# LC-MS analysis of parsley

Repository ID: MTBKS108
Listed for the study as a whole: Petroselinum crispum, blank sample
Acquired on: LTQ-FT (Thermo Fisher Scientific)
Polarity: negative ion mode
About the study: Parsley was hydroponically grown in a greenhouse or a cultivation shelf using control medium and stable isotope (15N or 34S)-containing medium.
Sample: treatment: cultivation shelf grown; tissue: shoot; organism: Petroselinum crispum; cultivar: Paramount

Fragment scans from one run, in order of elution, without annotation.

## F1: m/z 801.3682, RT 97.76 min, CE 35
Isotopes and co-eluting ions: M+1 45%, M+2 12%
269.1558  1000;
443.1346  41;
545.2947  105;
563.3727  318;
651.5503  58;
669.3749  441

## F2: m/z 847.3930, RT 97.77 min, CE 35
536.5995  40;
553.4953  64;
554.5573  161;
555.5997  30;
682.6243  52;
699.6917  279;
700.5824  1000;
701.6456  203

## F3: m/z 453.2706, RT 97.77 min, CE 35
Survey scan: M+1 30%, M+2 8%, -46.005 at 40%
407.3258  1000;
435.4031  40

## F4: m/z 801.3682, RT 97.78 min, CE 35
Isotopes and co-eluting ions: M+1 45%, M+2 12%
267.9568  32;
269.1048  1000;
270.0559  163;
443.4524  38;
545.2368  159;
546.2758  41;
563.2486  285;
564.3734  105;
652.4763  37;
669.4508  317;
670.4678  195

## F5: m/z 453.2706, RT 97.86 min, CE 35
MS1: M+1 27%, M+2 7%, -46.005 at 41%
407.3615  1000;
435.0428  74

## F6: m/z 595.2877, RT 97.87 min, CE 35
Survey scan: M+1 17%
189.0510  88;
223.0957  270;
240.9847  748;
279.2981  419;
293.3297  66;
301.1635  43;
315.1639  1000;
333.1992  186;
507.1165  60;
511.3627  34;
527.5202  98;
531.1177  90;
535.5793  54;
541.4057  40;
551.5213  61;
577.2982  209;
578.2489  58;
580.5887  33

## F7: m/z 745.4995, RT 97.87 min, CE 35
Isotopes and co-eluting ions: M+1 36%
255.2832  597;
279.3020  1000;
324.1997  33;
391.3154  73;
415.2760  315;
465.3792  122;
483.3553  99;
489.2070  113;
507.4442  115;
599.4392  163;
681.1534  196;
699.3167  35;
715.2109  31

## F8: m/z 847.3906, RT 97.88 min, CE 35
536.5959  42;
553.6052  48;
554.5928  113;
682.5226  56;
699.5917  224;
700.5409  1000;
701.5623  242

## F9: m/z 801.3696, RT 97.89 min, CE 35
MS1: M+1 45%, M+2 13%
269.0292  1000;
270.0441  188;
311.1733  36;
443.1933  60;
545.3076  122;
546.3120  52;
563.2427  194;
564.3820  96;
651.3915  35;
669.3699  328;
670.4848  200

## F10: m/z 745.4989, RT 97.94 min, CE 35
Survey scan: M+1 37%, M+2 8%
255.2597  750;
279.3400  1000;
391.2146  103;
415.2968  432;
483.5707  93;
489.2742  126;
507.3452  140;
508.2690  47;
581.5529  34;
599.6799  247;
671.4232  82;
681.1275  295;
685.3286  32;
698.9465  96;
727.1859  133

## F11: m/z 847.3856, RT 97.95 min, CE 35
536.5551  39;
553.3704  107;
554.5239  160;
682.6780  77;
699.5793  230;
700.5438  1000;
701.5508  276

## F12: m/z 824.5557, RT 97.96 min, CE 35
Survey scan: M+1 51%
764.5284  1000;
778.2626  59;
788.7172  82;
806.2419  33;
806.9202  35

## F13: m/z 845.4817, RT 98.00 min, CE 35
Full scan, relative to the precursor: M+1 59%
535.6033  38;
553.4899  170;
681.5554  83;
699.5576  1000;
781.0084  182

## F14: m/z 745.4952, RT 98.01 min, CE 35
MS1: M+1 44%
255.3086  441;
279.2511  1000;
415.3577  198;
465.2415  83;
483.4514  83;
489.2698  140;
507.3958  145;
586.7761  36;
599.6027  202;
681.0236  394;
701.3231  36

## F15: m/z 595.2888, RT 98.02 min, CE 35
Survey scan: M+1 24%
222.9533  248;
241.0697  752;
243.1562  31;
279.2397  502;
301.1167  119;
315.1801  1000;
333.0228  87;
341.2098  33;
503.3798  34;
506.7596  48;
522.1193  62;
527.3804  89;
531.1166  128;
541.5669  52;
549.1069  59;
551.2522  104;
577.4679  277

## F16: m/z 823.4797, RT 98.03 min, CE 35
764.5583  1000

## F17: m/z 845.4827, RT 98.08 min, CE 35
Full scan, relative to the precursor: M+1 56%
535.5295  55;
553.5836  164;
681.6306  78;
699.5522  1000;
781.1090  204

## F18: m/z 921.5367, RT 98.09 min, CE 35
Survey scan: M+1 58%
413.3239  55;
415.4226  34;
431.4048  86;
487.4130  101;
489.3991  81;
505.2616  102;
507.4536  160;
773.3776  30;
775.5322  1000

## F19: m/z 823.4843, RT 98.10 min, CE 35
316.3805  329;
423.1272  38;
477.3961  93;
503.1945  106;
504.5569  50;
513.6160  75;
523.7937  30;
555.2437  33;
587.3577  33;
625.9212  48;
653.4452  76;
663.4976  63;
683.8099  40;
705.8237  50;
762.4633  874;
763.4107  555;
776.7176  166;
786.6409  1000;
787.6573  181;
788.7624  238;
804.9708  339;
806.1644  288

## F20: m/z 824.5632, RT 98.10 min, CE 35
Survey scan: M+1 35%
764.5325  1000

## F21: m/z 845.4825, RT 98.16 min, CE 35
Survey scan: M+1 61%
553.6204  136;
681.5205  42;
699.5352  1000;
781.1396  184

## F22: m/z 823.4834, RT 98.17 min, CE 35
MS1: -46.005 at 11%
289.7238  94;
311.3737  70;
323.3886  36;
551.3452  64;
569.4283  68;
570.0336  171;
587.1060  66;
598.8155  45;
617.2255  81;
661.5125  45;
668.2464  141;
705.0495  103;
733.6232  274;
749.0211  89;
759.8808  51;
762.4507  1000;
763.5864  328;
764.3696  107;
776.6885  82;
777.4520  90;
784.9153  61;
787.6327  245;
789.0508  72;
804.5328  301;
805.5865  460;
808.3994  76

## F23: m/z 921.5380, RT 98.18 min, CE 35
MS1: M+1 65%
415.6733  68;
431.4277  54;
433.4486  60;
487.5374  69;
489.5294  75;
505.4915  81;
507.5033  57;
757.3358  32;
775.6486  1000

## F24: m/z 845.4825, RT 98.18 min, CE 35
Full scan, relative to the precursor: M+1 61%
535.5614  69;
553.5997  139;
554.5909  72;
681.5255  62;
699.5764  1000;
700.6127  424;
781.9124  35

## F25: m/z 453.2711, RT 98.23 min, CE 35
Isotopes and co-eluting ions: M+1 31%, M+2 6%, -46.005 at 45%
407.3523  1000;
435.1908  46

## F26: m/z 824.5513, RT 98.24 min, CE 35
618.2194  34;
764.5214  1000;
777.9210  40;
778.5753  31;
788.4789  64;
806.6537  43

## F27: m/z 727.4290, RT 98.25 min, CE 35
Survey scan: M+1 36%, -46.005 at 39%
277.1979  1000;
329.2397  92;
377.0627  111;
388.4573  60;
391.3091  45;
392.4763  87;
403.2498  44;
422.9811  72;
447.2719  439;
449.3445  47;
465.3568  113;
483.3082  53;
493.5121  88;
521.5521  54;
537.9075  347;
543.5272  44;
555.6187  53;
580.3218  129;
604.3767  126;
609.7978  65;
611.2275  53;
614.4615  177;
628.6193  42;
640.7285  106;
644.7972  110;
652.0078  130;
652.8937  97;
662.9868  76;
665.6625  70;
681.6063  73;
683.2130  222;
691.4575  164;
709.4426  196;
710.1937  69;
711.4753  47;
716.9531  198

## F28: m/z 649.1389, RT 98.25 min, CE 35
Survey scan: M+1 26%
217.1999  37;
272.1582  51;
279.2979  223;
324.1713  43;
339.2983  32;
349.2041  208;
364.3263  32;
368.1020  38;
387.1103  348;
395.3371  109;
411.2844  56;
424.3920  53;
447.4591  54;
462.7584  77;
511.5129  83;
531.4749  159;
551.6647  69;
573.2872  45;
587.6252  47;
589.3429  31;
593.6715  41;
594.4283  383;
595.2925  87;
602.5151  120;
603.7952  67;
605.2365  1000;
612.4774  39;
613.6712  41;
621.7822  72;
631.5561  167

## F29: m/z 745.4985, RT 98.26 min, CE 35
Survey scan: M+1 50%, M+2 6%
255.3062  1000;
279.3193  805;
381.1785  32;
392.4556  43;
413.3148  66;
415.3542  183;
416.3777  159;
466.2318  152;
483.2707  43;
489.3425  180;
490.3267  41;
507.3505  120;
508.5896  244;
582.8680  38;
599.4081  64;
661.1456  73;
682.1478  132;
689.8198  47;
701.9059  79;
702.5831  39;
710.6996  51;
728.9639  30

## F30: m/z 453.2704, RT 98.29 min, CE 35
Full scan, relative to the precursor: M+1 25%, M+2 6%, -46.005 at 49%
407.3437  1000;
434.9991  34

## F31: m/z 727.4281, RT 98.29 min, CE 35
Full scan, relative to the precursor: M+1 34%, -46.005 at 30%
277.2325  1000;
279.0876  80;
291.3169  239;
391.2413  55;
403.3676  98;
405.4213  163;
417.0377  160;
421.9448  49;
423.5010  85;
433.4246  64;
444.4991  102;
449.4889  52;
456.3055  59;
461.3487  70;
463.4235  90;
465.4451  78;
537.4986  66;
557.5305  106;
577.6190  109;
580.8218  264;
612.3137  52;
625.1489  182;
627.6585  62;
651.0642  111;
667.3441  185;
680.7106  55;
681.4566  78;
682.7416  175;
684.1508  51;
691.2717  65;
699.6065  57;
700.6874  66;
706.2932  205;
709.4196  405;
712.7036  50;
721.3610  58

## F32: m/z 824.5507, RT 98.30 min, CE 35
764.5151  1000;
806.3376  59

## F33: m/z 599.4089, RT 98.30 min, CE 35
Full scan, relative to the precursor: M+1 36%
261.0887  104;
285.3044  69;
287.1870  32;
297.2820  39;
313.3475  51;
353.2633  31;
357.4414  41;
375.3615  150;
377.2023  41;
415.3484  34;
465.5479  37;
505.7558  33;
521.3713  77;
525.4068  47;
537.5166  35;
539.4081  71;
541.5068  122;
545.3849  48;
553.4130  38;
555.5779  51;
561.9339  38;
563.2563  344;
563.8954  60;
581.5258  1000

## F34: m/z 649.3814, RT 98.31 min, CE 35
255.3135  285;
307.1003  40;
349.1968  82;
393.1751  58;
411.4297  35;
441.3681  32;
490.2661  38;
521.9348  38;
549.7756  38;
565.3264  38;
589.4171  33;
593.3217  106;
595.5662  139;
602.9529  45;
605.2729  1000;
631.3367  130;
632.3220  51

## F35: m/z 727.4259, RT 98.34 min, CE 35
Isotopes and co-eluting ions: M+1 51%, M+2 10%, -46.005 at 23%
291.1477  252;
317.0146  150;
353.4299  338;
388.4709  174;
402.3301  179;
403.6756  488;
405.3153  685;
411.8584  136;
415.2651  192;
423.0121  166;
428.3403  286;
431.4705  200;
447.2902  593;
449.1826  161;
454.4257  454;
467.7941  225;
496.4203  187;
514.5204  239;
555.3413  147;
562.7797  179;
580.6185  1000;
589.5062  159;
609.9433  380;
613.5966  143;
643.0598  724;
643.6895  317;
647.1207  143;
656.1445  259;
658.3111  212;
663.8447  253;
667.7673  377;
681.3733  544;
691.0838  281;
706.6132  249;
708.8281  565;
709.6873  561

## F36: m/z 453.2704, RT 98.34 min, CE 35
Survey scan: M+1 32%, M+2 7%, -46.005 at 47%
407.3647  1000;
435.1904  44

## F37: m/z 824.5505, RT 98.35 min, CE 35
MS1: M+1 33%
764.4869  1000;
788.6567  67;
806.8500  55

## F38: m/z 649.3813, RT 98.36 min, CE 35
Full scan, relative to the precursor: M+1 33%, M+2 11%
235.1488  92;
255.3105  488;
293.2339  36;
349.2231  194;
403.8723  38;
410.9931  78;
431.7468  33;
509.1642  76;
568.8325  59;
585.6813  57;
593.5735  34;
595.5585  152;
603.4445  114;
605.4007  1000;
630.5792  44;
631.5124  157

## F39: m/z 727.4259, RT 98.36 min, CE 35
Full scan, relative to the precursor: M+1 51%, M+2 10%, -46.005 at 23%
277.3103  1000;
291.3232  172;
295.3080  49;
355.2760  38;
405.0916  153;
406.4869  77;
417.3550  44;
423.4517  32;
427.5146  76;
429.2775  37;
449.1842  39;
465.5594  83;
578.9970  50;
580.4332  122;
604.2017  35;
630.3506  60;
667.4445  123;
682.6609  94;
683.4332  54;
691.8426  80;
709.4720  281;
710.7453  173;
712.5100  44;
713.6957  36

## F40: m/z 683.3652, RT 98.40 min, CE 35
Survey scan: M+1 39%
211.0302  185;
212.2007  64;
212.9871  52;
251.1768  164;
255.2926  1000;
269.3375  87;
343.0018  59;
346.9224  48;
350.1503  48;
353.3448  42;
383.2836  323;
401.2034  40;
415.3928  43;
426.2241  59;
427.4298  160;
445.1810  88;
448.1125  56;
449.3871  106;
459.2768  107;
480.4194  63;
488.2391  101;
515.3527  146;
565.4431  35;
579.6094  38;
583.4045  71;
607.5600  122;
623.3044  83;
636.9865  54;
639.2322  66;
651.2589  46;
652.8791  47;
655.4276  113;
665.4610  686;
666.6729  37;
667.6120  84;
680.5270  49
